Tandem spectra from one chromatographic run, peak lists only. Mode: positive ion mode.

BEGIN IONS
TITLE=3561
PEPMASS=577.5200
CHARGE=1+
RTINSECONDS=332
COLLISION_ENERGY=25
81.070 14
83.086 11
85.101 6
90.977 5
95.086 17
97.101 10
109.101 11
121.101 7
123.116 9
135.116 5
239.235 7
265.251 9
288.921 6
577.514 100
END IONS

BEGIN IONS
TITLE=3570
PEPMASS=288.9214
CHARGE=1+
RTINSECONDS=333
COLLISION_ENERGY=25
90.977 100
220.934 60
END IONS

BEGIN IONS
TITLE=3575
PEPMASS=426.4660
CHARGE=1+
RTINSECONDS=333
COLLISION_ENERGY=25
80.948 3
90.977 8
109.101 1
220.934 6
232.927 1
288.922 3
290.978 1
298.876 1
298.919 1
301.841 2
357.993 1
358.889 1
385.175 1
426.466 100
END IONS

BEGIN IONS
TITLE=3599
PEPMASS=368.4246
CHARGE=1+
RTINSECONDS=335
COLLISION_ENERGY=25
80.948 2
82.945 1
90.977 31
164.919 2
220.934 17
232.907 3
258.894 2
298.936 1
325.874 2
327.078 2
344.976 3
368.425 100
END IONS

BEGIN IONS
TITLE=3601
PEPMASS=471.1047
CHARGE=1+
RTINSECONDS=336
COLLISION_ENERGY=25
80.948 2
90.977 4
116.053 16
128.143 4
172.115 32
220.934 5
262.922 2
282.905 2
286.035 8
288.921 3
334.915 1
471.104 100
END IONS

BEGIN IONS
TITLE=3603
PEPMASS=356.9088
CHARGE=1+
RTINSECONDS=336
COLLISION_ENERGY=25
90.977 54
158.964 5
220.934 100
288.921 40
END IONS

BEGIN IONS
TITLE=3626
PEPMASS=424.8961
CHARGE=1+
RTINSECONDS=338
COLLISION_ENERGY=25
90.977 52
220.934 100
288.921 73
END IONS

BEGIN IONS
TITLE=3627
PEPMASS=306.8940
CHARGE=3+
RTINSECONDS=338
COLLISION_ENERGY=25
90.977 100
158.964 9
216.899 9
238.907 21
260.889 8
289.180 6
END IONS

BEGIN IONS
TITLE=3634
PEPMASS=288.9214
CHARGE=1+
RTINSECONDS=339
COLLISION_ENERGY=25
90.977 100
220.934 59
END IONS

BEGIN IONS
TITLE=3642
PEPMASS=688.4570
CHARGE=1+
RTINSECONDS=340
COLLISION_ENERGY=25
89.060 66
90.977 79
133.085 68
154.988 37
177.112 51
184.074 61
214.944 100
220.935 48
262.921 46
288.922 76
301.824 73
361.025 64
574.688 48
END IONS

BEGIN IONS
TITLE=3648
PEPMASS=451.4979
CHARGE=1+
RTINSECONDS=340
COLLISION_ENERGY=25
89.060 1
90.977 2
145.122 1
155.070 1
163.133 2
217.107 1
301.823 1
317.195 2
451.498 100
END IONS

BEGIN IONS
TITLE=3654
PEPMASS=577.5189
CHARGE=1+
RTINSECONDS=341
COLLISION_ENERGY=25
81.070 15
83.086 12
85.101 8
90.977 9
95.086 18
97.101 8
109.101 15
121.101 6
123.117 6
135.116 6
239.236 6
265.251 9
288.921 5
577.515 100
END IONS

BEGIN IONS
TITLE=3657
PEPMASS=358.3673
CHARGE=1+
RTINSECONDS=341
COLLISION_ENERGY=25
80.948 1
90.977 7
161.018 2
168.963 2
170.957 1
220.934 3
221.938 1
222.937 1
290.975 2
298.877 4
298.917 1
330.896 2
340.357 1
358.367 100
END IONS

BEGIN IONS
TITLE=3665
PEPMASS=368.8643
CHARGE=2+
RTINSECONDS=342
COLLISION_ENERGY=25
80.948 5
82.945 7
90.977 96
95.086 6
207.633 5
220.934 100
232.909 13
300.894 7
327.080 9
END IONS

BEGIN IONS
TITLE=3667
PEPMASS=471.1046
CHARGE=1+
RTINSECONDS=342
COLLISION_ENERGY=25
80.948 2
90.977 4
116.053 16
128.143 4
172.115 32
220.934 6
282.279 6
286.035 7
288.922 3
334.915 2
471.104 100
END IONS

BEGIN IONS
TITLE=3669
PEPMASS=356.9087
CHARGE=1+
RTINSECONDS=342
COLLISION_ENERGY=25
90.977 59
158.963 4
220.934 100
288.921 43
END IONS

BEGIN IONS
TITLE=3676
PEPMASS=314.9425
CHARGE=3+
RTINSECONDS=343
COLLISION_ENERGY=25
80.948 11
90.977 22
121.101 10
139.111 23
164.920 11
203.127 100
246.945 15
250.900 67
259.190 62
268.911 88
273.916 12
280.236 25
291.926 10
298.245 23
END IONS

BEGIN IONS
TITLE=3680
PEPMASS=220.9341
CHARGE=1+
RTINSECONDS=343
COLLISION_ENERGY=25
90.977 100
END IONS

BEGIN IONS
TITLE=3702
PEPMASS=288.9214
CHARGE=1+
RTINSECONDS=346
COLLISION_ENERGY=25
90.977 100
220.934 58
END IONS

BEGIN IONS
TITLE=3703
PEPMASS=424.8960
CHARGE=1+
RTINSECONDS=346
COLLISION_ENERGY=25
90.977 59
220.934 100
288.921 69
356.849 5
END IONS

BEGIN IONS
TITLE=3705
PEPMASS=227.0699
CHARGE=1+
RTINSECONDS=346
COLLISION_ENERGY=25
84.960 16
90.977 100
125.986 8
143.997 13
158.964 16
END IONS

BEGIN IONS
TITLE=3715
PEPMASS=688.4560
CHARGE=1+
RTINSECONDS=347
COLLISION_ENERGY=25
89.060 90
90.977 100
133.086 85
216.037 78
229.052 46
262.922 76
361.020 56
433.089 62
END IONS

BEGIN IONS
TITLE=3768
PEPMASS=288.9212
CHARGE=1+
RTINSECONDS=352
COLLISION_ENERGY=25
90.977 100
220.934 58
END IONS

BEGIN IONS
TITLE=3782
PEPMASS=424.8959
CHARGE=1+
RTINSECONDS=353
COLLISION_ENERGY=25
80.948 5
90.977 48
220.934 100
288.921 69
END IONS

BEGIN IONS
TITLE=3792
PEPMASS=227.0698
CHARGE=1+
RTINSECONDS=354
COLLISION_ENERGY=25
84.960 17
90.977 100
125.986 8
143.996 14
158.964 17
163.027 4
END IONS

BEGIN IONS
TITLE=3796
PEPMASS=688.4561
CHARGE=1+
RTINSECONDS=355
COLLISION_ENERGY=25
89.060 85
90.977 100
104.107 81
133.086 58
174.039 46
184.072 56
196.813 62
216.233 95
220.935 75
274.078 51
279.187 55
288.921 71
324.895 54
361.027 71
END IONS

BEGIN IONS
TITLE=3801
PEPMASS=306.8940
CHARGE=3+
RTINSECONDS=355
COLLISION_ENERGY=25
90.977 100
158.964 9
216.898 9
238.907 22
260.889 6
289.178 8
END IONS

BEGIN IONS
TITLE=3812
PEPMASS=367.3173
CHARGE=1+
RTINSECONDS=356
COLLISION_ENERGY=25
80.948 2
90.977 3
97.101 1
107.967 1
214.917 1
220.934 1
293.208 1
301.820 1
325.874 1
344.976 1
367.317 100
END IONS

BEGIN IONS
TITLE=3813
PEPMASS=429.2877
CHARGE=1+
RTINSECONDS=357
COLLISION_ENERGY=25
80.948 4
90.977 9
220.935 5
327.256 18
338.340 11
359.027 10
383.282 100
401.293 22
424.309 8
429.288 77
END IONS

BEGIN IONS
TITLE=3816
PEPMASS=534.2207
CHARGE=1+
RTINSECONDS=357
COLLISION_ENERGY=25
80.948 5
90.977 91
194.934 5
215.129 5
221.919 45
262.921 29
301.823 5
330.909 8
461.193 100
534.219 10
END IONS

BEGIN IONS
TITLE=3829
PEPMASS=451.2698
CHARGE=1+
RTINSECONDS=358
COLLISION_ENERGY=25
80.948 2
85.029 1
90.977 2
124.952 2
217.025 1
246.946 1
324.891 1
383.282 1
451.270 100
END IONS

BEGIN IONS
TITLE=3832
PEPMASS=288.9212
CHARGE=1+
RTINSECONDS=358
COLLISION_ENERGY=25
90.977 100
220.934 60
END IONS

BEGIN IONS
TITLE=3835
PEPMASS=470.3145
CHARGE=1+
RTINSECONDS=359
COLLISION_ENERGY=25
90.977 13
220.935 12
288.921 8
327.256 7
383.282 75
401.293 14
424.308 5
429.288 100
END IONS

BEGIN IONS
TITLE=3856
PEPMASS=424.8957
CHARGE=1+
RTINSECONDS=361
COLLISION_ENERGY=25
90.977 54
220.934 100
288.921 76
END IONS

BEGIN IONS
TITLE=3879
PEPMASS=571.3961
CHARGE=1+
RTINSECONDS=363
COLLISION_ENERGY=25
89.060 1
90.977 1
133.086 1
220.935 1
288.920 1
301.832 1
350.893 1
366.881 1
435.802 1
513.236 1
525.217 2
530.226 1
571.395 100
END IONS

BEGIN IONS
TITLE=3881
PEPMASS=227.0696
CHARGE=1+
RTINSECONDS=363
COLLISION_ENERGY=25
84.960 16
90.977 100
125.986 7
143.996 12
158.964 17
163.027 4
END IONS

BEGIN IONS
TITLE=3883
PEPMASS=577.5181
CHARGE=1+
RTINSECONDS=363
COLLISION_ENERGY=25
81.070 14
83.086 11
85.102 9
90.977 6
95.086 20
97.101 8
109.101 11
121.101 7
123.117 6
135.116 7
239.094 5
239.236 7
265.253 9
577.516 100
END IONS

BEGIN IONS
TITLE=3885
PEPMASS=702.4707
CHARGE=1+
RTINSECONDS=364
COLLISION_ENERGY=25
88.112 100
133.085 4
184.072 6
288.920 5
350.894 4
355.069 8
656.352 30
END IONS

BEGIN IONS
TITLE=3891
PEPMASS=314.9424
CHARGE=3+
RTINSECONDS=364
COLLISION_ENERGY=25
80.948 10
90.977 18
121.101 10
139.111 19
185.117 15
203.127 100
246.945 10
250.900 42
259.190 54
264.871 9
268.911 53
273.916 9
280.235 17
298.244 17
END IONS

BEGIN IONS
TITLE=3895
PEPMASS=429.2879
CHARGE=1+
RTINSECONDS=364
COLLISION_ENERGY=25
80.948 10
90.977 35
91.058 10
214.841 7
220.933 15
327.255 17
338.340 47
359.027 37
383.282 100
383.332 7
387.842 8
401.293 21
424.309 10
429.289 68
END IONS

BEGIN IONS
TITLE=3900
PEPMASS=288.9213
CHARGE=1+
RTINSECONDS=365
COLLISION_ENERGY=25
90.977 100
220.934 58
END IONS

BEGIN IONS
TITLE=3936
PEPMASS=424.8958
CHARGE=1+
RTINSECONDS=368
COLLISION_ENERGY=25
90.977 54
214.251 4
220.934 100
288.921 73
356.848 4
END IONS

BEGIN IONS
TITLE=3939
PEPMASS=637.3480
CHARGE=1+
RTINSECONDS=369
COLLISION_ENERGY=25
80.948 1
90.977 3
301.813 2
301.847 2
336.116 1
360.327 2
401.867 1
489.257 2
637.348 100
END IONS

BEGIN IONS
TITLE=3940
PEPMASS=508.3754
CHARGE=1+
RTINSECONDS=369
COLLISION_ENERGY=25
80.948 10
90.977 22
220.934 11
288.921 15
304.896 16
311.127 8
336.362 100
354.373 52
372.818 6
426.796 6
434.338 12
466.306 15
490.363 38
508.374 78
END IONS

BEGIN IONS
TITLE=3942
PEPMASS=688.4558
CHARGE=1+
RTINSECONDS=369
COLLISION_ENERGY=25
89.060 53
90.977 97
133.086 47
133.100 37
184.073 73
220.934 54
282.904 100
288.921 36
300.035 35
300.914 35
301.816 34
350.892 59
552.332 49
688.461 35
END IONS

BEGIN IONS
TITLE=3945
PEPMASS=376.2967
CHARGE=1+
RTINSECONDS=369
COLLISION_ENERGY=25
80.948 13
90.977 100
153.913 6
158.964 14
220.934 14
240.902 8
240.928 7
263.082 12
264.085 17
308.917 17
319.145 15
320.149 65
END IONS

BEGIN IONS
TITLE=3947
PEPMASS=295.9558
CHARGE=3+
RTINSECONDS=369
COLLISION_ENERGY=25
80.948 9
83.086 5
90.977 100
97.101 5
111.116 5
228.036 7
261.257 12
278.219 7
279.231 5
279.267 16
END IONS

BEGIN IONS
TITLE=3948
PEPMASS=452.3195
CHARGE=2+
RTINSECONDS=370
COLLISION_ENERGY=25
89.060 15
90.977 22
133.086 6
145.122 36
155.070 18
163.132 42
217.107 18
239.148 9
255.158 17
273.169 11
301.830 17
316.870 13
317.195 35
410.270 100
END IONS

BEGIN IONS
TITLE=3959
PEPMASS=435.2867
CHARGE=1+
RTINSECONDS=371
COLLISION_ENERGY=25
80.948 13
90.977 20
184.026 16
188.021 17
198.042 10
202.037 15
212.058 10
220.934 11
240.089 9
254.105 10
282.137 12
296.152 17
394.258 100
435.285 9
END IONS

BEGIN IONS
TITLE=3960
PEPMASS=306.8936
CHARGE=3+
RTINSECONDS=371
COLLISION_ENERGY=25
90.977 100
158.964 10
216.899 7
238.907 21
260.887 8
289.179 9
END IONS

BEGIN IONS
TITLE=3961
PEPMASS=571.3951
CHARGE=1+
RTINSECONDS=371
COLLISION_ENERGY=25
80.948 2
89.060 3
90.977 3
133.085 2
250.902 2
268.911 3
288.921 2
293.283 3
301.806 3
301.850 4
525.224 7
543.231 4
544.221 2
571.395 100
END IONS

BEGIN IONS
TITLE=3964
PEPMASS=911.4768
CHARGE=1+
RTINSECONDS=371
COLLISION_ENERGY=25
509.203 100
911.478 61
END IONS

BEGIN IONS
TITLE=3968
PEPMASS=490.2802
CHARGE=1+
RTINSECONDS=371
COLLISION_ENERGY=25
360.323 100
END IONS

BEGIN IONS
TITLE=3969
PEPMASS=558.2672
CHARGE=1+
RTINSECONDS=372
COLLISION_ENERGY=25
90.977 82
140.143 4
220.934 100
360.323 42
512.263 5
END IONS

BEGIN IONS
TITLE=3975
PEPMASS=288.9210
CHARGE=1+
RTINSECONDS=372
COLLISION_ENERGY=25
90.977 100
220.934 60
END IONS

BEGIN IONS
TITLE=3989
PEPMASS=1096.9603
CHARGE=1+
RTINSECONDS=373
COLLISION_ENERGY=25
376.288 4
394.299 14
422.293 100
463.319 6
END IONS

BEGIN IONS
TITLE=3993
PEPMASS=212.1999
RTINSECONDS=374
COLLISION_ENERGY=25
83.086 9
95.086 10
97.101 16
100.076 7
111.080 6
111.117 8
114.091 9
121.101 9
128.107 6
135.117 7
167.154 9
177.163 39
195.174 30
212.199 100
END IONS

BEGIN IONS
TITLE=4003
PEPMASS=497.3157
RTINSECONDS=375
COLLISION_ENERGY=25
80.948 6
90.977 11
184.073 4
360.323 5
391.253 21
392.265 7
405.232 7
409.263 46
410.270 100
423.241 12
438.266 50
451.304 7
452.315 5
469.317 12
END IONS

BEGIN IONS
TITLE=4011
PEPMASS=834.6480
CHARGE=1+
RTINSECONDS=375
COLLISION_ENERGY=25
184.073 100
301.810 6
360.323 10
391.252 55
405.233 9
409.263 51
410.270 12
423.242 30
437.219 11
455.270 6
469.321 17
496.236 10
497.243 14
728.582 10
END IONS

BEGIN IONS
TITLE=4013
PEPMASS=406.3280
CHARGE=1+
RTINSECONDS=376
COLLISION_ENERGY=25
90.977 5
301.841 3
360.322 67
378.321 22
396.331 19
406.324 100
END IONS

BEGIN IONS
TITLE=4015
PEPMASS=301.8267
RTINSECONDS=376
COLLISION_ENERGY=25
77.105 35
81.070 49
88.076 52
109.101 47
127.076 56
204.129 45
206.779 39
214.064 53
267.194 100
284.294 66
293.972 47
301.824 91
END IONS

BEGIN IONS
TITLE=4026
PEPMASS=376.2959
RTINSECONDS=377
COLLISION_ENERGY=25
80.948 14
90.977 85
158.964 25
164.921 7
205.240 7
216.825 11
220.934 13
240.929 10
280.886 9
308.916 13
320.148 16
334.183 8
374.271 7
376.293 100
END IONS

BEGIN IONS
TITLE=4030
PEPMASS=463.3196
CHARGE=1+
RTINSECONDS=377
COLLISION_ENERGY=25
376.288 16
394.298 47
422.293 100
463.318 8
END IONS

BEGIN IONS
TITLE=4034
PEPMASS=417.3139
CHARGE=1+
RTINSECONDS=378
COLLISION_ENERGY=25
90.977 4
376.288 36
394.298 100
417.314 10
END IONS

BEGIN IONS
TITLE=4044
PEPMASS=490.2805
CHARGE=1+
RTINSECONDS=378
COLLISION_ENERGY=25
360.323 100
END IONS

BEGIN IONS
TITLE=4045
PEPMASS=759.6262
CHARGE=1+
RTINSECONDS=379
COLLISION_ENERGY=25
184.073 13
376.288 9
394.298 24
422.293 100
463.319 7
END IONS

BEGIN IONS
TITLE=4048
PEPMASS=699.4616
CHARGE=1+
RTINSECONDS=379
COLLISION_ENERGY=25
183.091 44
184.073 18
211.086 100
227.153 11
253.133 42
361.325 4
429.325 7
END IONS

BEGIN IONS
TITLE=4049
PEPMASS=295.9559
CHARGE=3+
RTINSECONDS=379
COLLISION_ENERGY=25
80.948 5
90.977 100
228.036 4
261.256 9
278.217 6
279.268 11
END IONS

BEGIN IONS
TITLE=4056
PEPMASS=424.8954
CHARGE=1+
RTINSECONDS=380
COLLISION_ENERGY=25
90.977 54
95.086 6
220.934 100
288.921 77
301.826 5
END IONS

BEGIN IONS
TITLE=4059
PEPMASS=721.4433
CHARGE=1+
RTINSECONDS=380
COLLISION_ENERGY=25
86.097 3
90.977 4
184.073 26
293.125 20
301.817 3
301.850 3
376.166 11
377.175 6
419.222 67
429.328 15
545.691 3
721.441 100
END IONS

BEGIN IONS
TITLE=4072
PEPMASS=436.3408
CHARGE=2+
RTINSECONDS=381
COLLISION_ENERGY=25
80.948 10
82.945 7
90.977 58
107.967 10
149.023 54
167.034 21
218.089 6
220.934 100
232.908 6
282.906 16
288.921 76
350.891 17
394.298 22
395.265 12
END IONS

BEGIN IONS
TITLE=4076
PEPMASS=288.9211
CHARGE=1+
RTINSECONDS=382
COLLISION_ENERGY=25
90.977 100
220.934 60
END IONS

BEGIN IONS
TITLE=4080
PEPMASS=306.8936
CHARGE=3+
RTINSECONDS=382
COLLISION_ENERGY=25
90.977 100
158.963 9
216.898 7
238.907 23
260.889 7
289.178 8
END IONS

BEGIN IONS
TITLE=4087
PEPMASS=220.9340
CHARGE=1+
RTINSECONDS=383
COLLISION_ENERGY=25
90.977 100
END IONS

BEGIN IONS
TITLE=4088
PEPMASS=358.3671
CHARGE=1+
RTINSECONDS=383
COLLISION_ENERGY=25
80.948 1
90.977 4
116.053 1
161.018 1
220.934 2
221.938 1
240.268 1
290.976 1
298.877 2
298.916 1
301.823 1
330.895 1
340.357 1
358.367 100
END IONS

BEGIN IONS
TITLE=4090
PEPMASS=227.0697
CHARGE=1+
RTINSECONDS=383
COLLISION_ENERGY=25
84.960 18
90.977 100
125.986 8
143.997 13
158.964 17
163.027 4
END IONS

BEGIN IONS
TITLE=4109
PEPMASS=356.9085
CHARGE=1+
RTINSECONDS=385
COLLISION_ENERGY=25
90.977 57
158.964 5
220.934 100
288.921 44
END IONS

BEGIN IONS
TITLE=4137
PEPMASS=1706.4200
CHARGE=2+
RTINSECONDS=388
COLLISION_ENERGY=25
110.071 38
251.149 38
302.148 35
320.159 40
324.146 54
373.187 38
437.228 100
550.312 50
591.291 55
600.349 66
609.300 44
621.349 39
915.482 37
1028.553 34
END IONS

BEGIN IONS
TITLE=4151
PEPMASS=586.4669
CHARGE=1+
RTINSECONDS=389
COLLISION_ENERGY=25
284.294 38
586.466 100
END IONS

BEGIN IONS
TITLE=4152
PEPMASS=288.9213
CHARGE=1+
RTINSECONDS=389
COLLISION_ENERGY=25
90.977 100
220.934 58
END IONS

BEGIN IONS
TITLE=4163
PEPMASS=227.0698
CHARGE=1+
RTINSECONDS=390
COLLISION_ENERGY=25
84.960 14
90.977 100
125.986 7
143.997 10
158.964 16
END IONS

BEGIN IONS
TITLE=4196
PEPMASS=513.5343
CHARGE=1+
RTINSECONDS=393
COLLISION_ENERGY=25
228.231 10
256.263 99
284.294 100
312.325 10
513.534 60
END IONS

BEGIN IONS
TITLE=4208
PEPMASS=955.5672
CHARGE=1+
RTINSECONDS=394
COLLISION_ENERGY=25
955.566 100
END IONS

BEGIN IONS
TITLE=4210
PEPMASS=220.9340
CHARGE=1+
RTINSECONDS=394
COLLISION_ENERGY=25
90.977 100
END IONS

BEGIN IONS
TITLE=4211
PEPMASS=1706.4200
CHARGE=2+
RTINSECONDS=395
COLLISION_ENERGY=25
86.097 44
104.107 51
214.827 42
219.112 39
251.150 59
302.148 49
324.144 38
437.228 100
538.265 39
600.350 43
609.301 52
621.350 47
734.428 65
970.545 45
END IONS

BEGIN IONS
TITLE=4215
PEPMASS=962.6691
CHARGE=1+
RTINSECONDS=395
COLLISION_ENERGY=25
415.174 32
471.239 30
527.299 49
563.224 13
581.236 20
583.364 11
619.287 13
637.299 17
639.425 10
675.352 16
693.364 12
731.413 14
749.427 6
962.670 100
END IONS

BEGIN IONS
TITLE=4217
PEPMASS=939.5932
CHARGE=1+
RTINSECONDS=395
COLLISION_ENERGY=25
661.405 1
939.592 100
END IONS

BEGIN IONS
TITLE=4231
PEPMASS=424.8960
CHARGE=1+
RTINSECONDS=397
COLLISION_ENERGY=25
80.948 4
90.977 55
220.934 100
288.921 73
END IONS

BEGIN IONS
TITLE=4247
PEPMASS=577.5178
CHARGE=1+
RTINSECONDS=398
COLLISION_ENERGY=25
81.070 13
83.086 12
85.101 8
95.086 19
97.101 11
109.101 14
121.101 6
123.116 5
135.116 4
239.236 9
265.251 9
288.921 7
301.836 5
577.515 100
END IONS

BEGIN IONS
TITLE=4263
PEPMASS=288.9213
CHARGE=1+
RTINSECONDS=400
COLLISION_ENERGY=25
90.977 100
220.934 58
END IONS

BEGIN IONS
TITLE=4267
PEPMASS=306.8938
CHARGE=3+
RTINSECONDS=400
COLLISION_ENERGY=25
90.977 100
158.964 10
216.899 10
238.906 20
260.889 8
289.179 10
END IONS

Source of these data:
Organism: Homo sapiens
Instrument: ABI Sciex 6600 TripleTOF
Sample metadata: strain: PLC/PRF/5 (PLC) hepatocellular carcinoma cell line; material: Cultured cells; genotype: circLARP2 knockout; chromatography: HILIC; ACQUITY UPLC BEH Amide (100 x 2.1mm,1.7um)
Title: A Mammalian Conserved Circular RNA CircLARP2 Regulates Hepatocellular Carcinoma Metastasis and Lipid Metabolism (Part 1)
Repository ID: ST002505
